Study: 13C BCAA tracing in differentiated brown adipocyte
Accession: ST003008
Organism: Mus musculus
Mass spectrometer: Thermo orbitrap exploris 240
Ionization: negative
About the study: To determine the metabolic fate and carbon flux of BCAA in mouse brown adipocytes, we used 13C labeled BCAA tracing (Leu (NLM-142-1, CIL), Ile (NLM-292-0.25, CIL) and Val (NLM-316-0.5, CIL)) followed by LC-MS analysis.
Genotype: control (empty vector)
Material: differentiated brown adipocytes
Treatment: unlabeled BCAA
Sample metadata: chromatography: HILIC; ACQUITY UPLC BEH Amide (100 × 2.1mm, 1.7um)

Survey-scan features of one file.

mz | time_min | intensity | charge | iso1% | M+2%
201.0712 | 0.31 | 9.1e4 | - | - | -
87.0087 | 0.53 | 6.2e5 | - | - | -
417.2103 | 0.53 | 5.6e5 | 1 | 27 | -
114.9363 | 0.53 | 4.9e5 | - | - | -
215.0329 | 0.53 | 4.1e5 | - | - | -
213.0558 | 0.53 | 3.6e5 | - | - | -
253.2174 | 0.53 | 3.6e5 | - | - | -
305.0821 | 0.53 | 3.6e5 | - | - | -
168.9893 | 0.53 | 2.6e5 | - | - | -
183.0047 | 0.53 | 2.2e5 | - | - | -
229.0506 | 0.53 | 2.1e5 | - | - | -
123.9021 | 0.53 | 1.8e5 | - | - | -
115.0401 | 0.53 | 1.5e5 | - | - | -
98.0247 | 0.53 | 1.5e5 | - | - | -
307.1948 | 0.53 | 1.4e5 | - | - | -
178.8805 | 0.53 | 1.4e5 | - | - | -
112.9992 | 0.53 | 1.1e5 | - | - | -
130.9573 | 0.53 | 1.1e5 | - | - | -
112.0153 | 0.53 | 9.1e4 | - | - | -
181.0255 | 0.53 | 8.2e4 | - | - | -
337.2363 | 0.54 | 1.2e6 | 1 | 20 | -
465.2890 | 0.54 | 9.2e5 | 1 | 28 | -
279.1637 | 0.54 | 8.9e5 | - | - | -
365.2669 | 0.54 | 7.7e5 | - | - | -
209.0853 | 0.54 | 6.4e5 | 1 | 10 | -
281.2488 | 0.54 | 5.9e5 | 1 | 18 | -
227.2017 | 0.54 | 5.6e5 | 1 | 14 | -
425.2576 | 0.54 | 5.2e5 | - | - | -
126.9051 | 0.54 | 5.0e5 | - | - | -
241.2174 | 0.54 | 4.9e5 | - | - | -
353.0483 | 0.54 | 4.8e5 | - | - | -
381.2312 | 0.54 | 4.3e5 | - | - | -
195.0696 | 0.54 | 3.8e5 | - | - | -
286.1352 | 0.54 | 3.7e5 | 2 | 21 | -
411.2418 | 0.54 | 3.5e5 | - | - | -
269.2486 | 0.54 | 3.4e5 | - | - | -
421.2263 | 0.54 | 3.3e5 | - | - | -
179.0561 | 0.54 | 3.1e5 | - | - | -
367.2155 | 0.54 | 2.8e5 | - | - | -
117.9287 | 0.54 | 2.7e5 | - | - | -
367.3576 | 0.54 | 2.7e5 | 1 | 28 | -
311.2959 | 0.54 | 2.6e5 | - | - | -
124.0074 | 0.54 | 2.5e5 | - | - | -
323.1900 | 0.54 | 2.3e5 | - | - | -
314.9388 | 0.54 | 2.2e5 | - | - | -
316.9362 | 0.54 | 2.2e5 | - | - | -
321.2107 | 0.54 | 2.1e5 | - | - | -
171.1390 | 0.54 | 2.0e5 | - | - | -
305.0234 | 0.54 | 1.9e5 | - | - | -
368.2412 | 0.54 | 1.9e5 | - | - | -
465.3042 | 0.54 | 1.8e5 | - | - | -
230.9969 | 0.54 | 1.7e5 | - | - | -
134.0473 | 0.54 | 1.7e5 | - | - | -
317.2509 | 0.54 | 1.6e5 | - | - | -
313.1916 | 0.54 | 1.5e5 | - | - | -
155.8742 | 0.54 | 1.5e5 | - | - | -
447.2703 | 0.54 | 1.4e5 | - | - | -
252.0735 | 0.54 | 1.4e5 | - | - | -
381.3733 | 0.54 | 1.4e5 | - | - | -
367.2306 | 0.54 | 1.4e5 | - | - | -
201.9665 | 0.54 | 1.4e5 | - | - | -
381.2406 | 0.54 | 1.4e5 | - | - | -
297.2437 | 0.54 | 1.3e5 | - | - | -
242.0519 | 0.54 | 1.3e5 | - | - | -
350.1247 | 0.54 | 1.2e5 | - | - | -
393.2674 | 0.54 | 1.2e5 | - | - | -
230.0130 | 0.54 | 1.1e5 | - | - | -
223.1009 | 0.54 | 1.1e5 | - | - | -
304.0649 | 0.54 | 1.1e5 | - | - | -
395.3889 | 0.54 | 1.1e5 | - | - | -
377.2362 | 0.54 | 1.1e5 | - | - | -
257.0602 | 0.54 | 9.9e4 | - | - | -
365.2360 | 0.54 | 9.7e4 | - | - | -
72.9931 | 0.54 | 9.6e4 | - | - | -
208.9346 | 0.54 | 9.6e4 | - | - | -
272.1376 | 0.54 | 9.0e4 | - | - | -
207.0696 | 0.54 | 8.9e4 | - | - | -
81.2964 | 0.54 | 8.4e4 | - | - | -
195.0176 | 0.54 | 8.2e4 | - | - | -
485.2820 | 0.54 | 1.2e6 | 1 | 30 | -
213.9639 | 0.54 | 8.6e5 | - | - | -
421.2027 | 0.54 | 6.9e5 | - | - | -
179.9890 | 0.54 | 6.8e5 | - | - | -
181.0540 | 0.54 | 5.5e5 | - | - | -
226.0180 | 0.54 | 5.0e5 | - | - | -
156.9908 | 0.54 | 4.7e5 | - | - | -
469.2840 | 0.54 | 4.5e5 | - | - | -
424.1772 | 0.54 | 3.9e5 | - | - | -
88.0040 | 0.54 | 3.2e5 | - | - | -
279.1272 | 0.54 | 3.1e5 | 2 | 34 | -
223.0202 | 0.54 | 2.9e5 | - | - | -
419.2387 | 0.54 | 2.4e5 | - | - | -
94.0047 | 0.54 | 2.0e5 | - | - | -
208.9406 | 0.54 | 1.8e5 | - | - | -
481.2993 | 0.54 | 1.7e5 | - | - | -
255.9922 | 0.54 | 1.7e5 | - | - | -
273.1347 | 0.54 | 1.6e5 | - | - | -
160.9566 | 0.54 | 1.4e5 | - | - | -
171.0275 | 0.54 | 1.3e5 | - | - | -
437.1766 | 0.54 | 1.2e5 | - | - | -
603.4067 | 0.54 | 1.1e5 | - | - | -
440.1510 | 0.54 | 1.1e5 | - | - | -
210.9997 | 0.54 | 9.9e4 | - | - | -
269.2124 | 0.54 | 9.8e4 | - | - | -
121.9996 | 0.54 | 8.3e4 | - | - | -
340.2852 | 0.54 | 7.8e4 | - | - | -
410.1615 | 0.54 | 1.1e6 | 1 | 15 | -
258.1218 | 0.54 | 4.9e5 | 2 | 21 | -
73.0295 | 0.54 | 4.4e5 | - | - | -
161.9136 | 0.54 | 3.8e5 | - | - | -
383.1422 | 0.54 | 2.9e5 | - | - | -
426.1356 | 0.54 | 2.9e5 | - | - | -
305.1759 | 0.54 | 2.8e5 | - | - | -
201.0227 | 0.54 | 2.8e5 | - | - | -
673.3577 | 0.54 | 2.6e5 | - | - | -
489.1905 | 0.54 | 2.4e5 | - | - | -
455.2681 | 0.54 | 2.3e5 | - | - | -
96.9601 | 0.54 | 1.6e5 | - | - | -
495.1394 | 0.54 | 1.5e5 | - | - | -
687.3731 | 0.54 | 1.4e5 | - | - | -
188.0023 | 0.54 | 1.4e5 | - | - | -
114.9342 | 0.54 | 1.3e5 | - | - | -
249.0780 | 0.54 | 1.1e5 | - | - | -
233.0854 | 0.54 | 1.0e5 | - | - | -
167.8367 | 0.54 | 9.0e4 | - | - | -
197.0428 | 0.54 | 8.8e4 | - | - | -
162.9536 | 0.54 | 8.4e4 | - | - | -
375.1727 | 0.55 | 1.0e6 | 1 | 24 | -
637.3603 | 0.55 | 5.3e5 | 1 | 31 | -
651.3760 | 0.55 | 4.7e5 | 1 | 32 | -
659.3422 | 0.55 | 4.6e5 | 1 | 38 | -
423.1609 | 0.55 | 2.9e5 | - | - | -
315.1367 | 0.55 | 2.5e5 | - | - | -
369.1268 | 0.55 | 2.4e5 | - | - | -
665.3915 | 0.55 | 2.4e5 | - | - | -
437.2576 | 0.55 | 2.0e5 | - | - | -
81.2968 | 0.55 | 1.8e5 | - | - | -
243.9921 | 0.55 | 1.7e5 | - | - | -
282.0576 | 0.55 | 1.2e5 | - | - | -
183.0088 | 0.55 | 1.2e5 | - | - | -
209.9492 | 0.55 | 1.0e5 | - | - | -
292.8916 | 0.55 | 1.0e5 | - | - | -
356.1708 | 0.55 | 8.7e4 | - | - | -
118.0048 | 0.55 | 8.5e4 | - | - | -
235.9537 | 0.55 | 8.1e4 | - | - | -
396.1460 | 0.56 | 8.4e5 | 1 | 17 | -
183.0118 | 0.56 | 6.0e5 | - | - | -
467.3046 | 0.56 | 5.5e5 | - | - | -
623.3448 | 0.56 | 5.1e5 | - | - | -
249.1498 | 0.56 | 5.0e5 | - | - | -
645.3269 | 0.56 | 4.7e5 | - | - | -
412.1199 | 0.56 | 2.8e5 | - | - | -
236.1090 | 0.56 | 2.6e5 | - | - | -
409.1453 | 0.56 | 2.3e5 | - | - | -
200.9864 | 0.56 | 2.3e5 | - | - | -
475.1748 | 0.56 | 2.0e5 | - | - | -
116.0354 | 0.56 | 1.7e5 | - | - | -
77.7929 | 0.56 | 1.7e5 | - | - | -
545.2462 | 0.56 | 1.4e5 | - | - | -
481.1236 | 0.56 | 1.3e5 | - | - | -
79.9563 | 0.56 | 9.5e4 | - | - | -
265.1301 | 0.56 | 9.3e4 | - | - | -
96.0091 | 0.56 | 8.8e4 | - | - | -
291.1062 | 0.56 | 8.5e4 | - | - | -
215.0019 | 0.56 | 8.0e4 | - | - | -
379.1558 | 0.58 | 1.0e6 | - | - | -
382.1302 | 0.58 | 6.5e5 | - | - | -
337.1846 | 0.58 | 4.4e5 | 1 | 26 | -
179.0381 | 0.58 | 3.2e5 | - | - | -
156.0014 | 0.58 | 2.1e5 | - | - | -
253.1447 | 0.58 | 1.9e5 | - | - | -
265.0752 | 0.58 | 1.5e5 | - | - | -
186.0773 | 0.58 | 1.4e5 | - | - | -
202.0271 | 0.58 | 1.3e5 | - | - | -
90.0277 | 0.58 | 9.0e4 | - | - | -
309.1532 | 0.59 | 9.5e5 | - | - | -
323.1689 | 0.59 | 8.5e5 | - | - | -
277.0177 | 0.59 | 7.3e5 | - | - | -
202.0886 | 0.59 | 3.4e5 | - | - | -
202.0668 | 0.59 | 3.0e5 | - | - | -
126.9530 | 0.59 | 2.1e5 | - | - | -
758.4391 | 0.61 | 1.2e6 | - | - | -
166.0405 | 0.61 | 1.2e6 | - | - | -
295.1375 | 0.61 | 1.0e6 | - | - | -
447.0640 | 0.61 | 8.9e5 | - | - | -
569.2439 | 0.61 | 8.3e5 | - | - | -
497.0933 | 0.61 | 3.4e5 | - | - | -
326.9907 | 0.61 | 3.2e5 | - | - | -
369.0435 | 0.61 | 3.1e5 | 1 | 26 | -
222.0933 | 0.61 | 2.9e5 | - | - | -
338.2415 | 0.61 | 2.7e5 | - | - | -
78.9189 | 0.61 | 1.2e5 | - | - | -
129.0558 | 0.62 | 3.9e5 | - | - | -
91.0209 | 0.62 | 3.4e5 | - | - | -
416.0219 | 0.62 | 2.4e5 | - | - | -
135.9710 | 0.62 | 1.5e5 | - | - | -
192.9812 | 0.62 | 1.5e5 | - | - | -
84.9921 | 0.62 | 1.2e5 | - | - | -
115.0037 | 0.62 | 1.1e5 | - | - | -
212.0750 | 0.62 | 1.1e5 | - | - | -
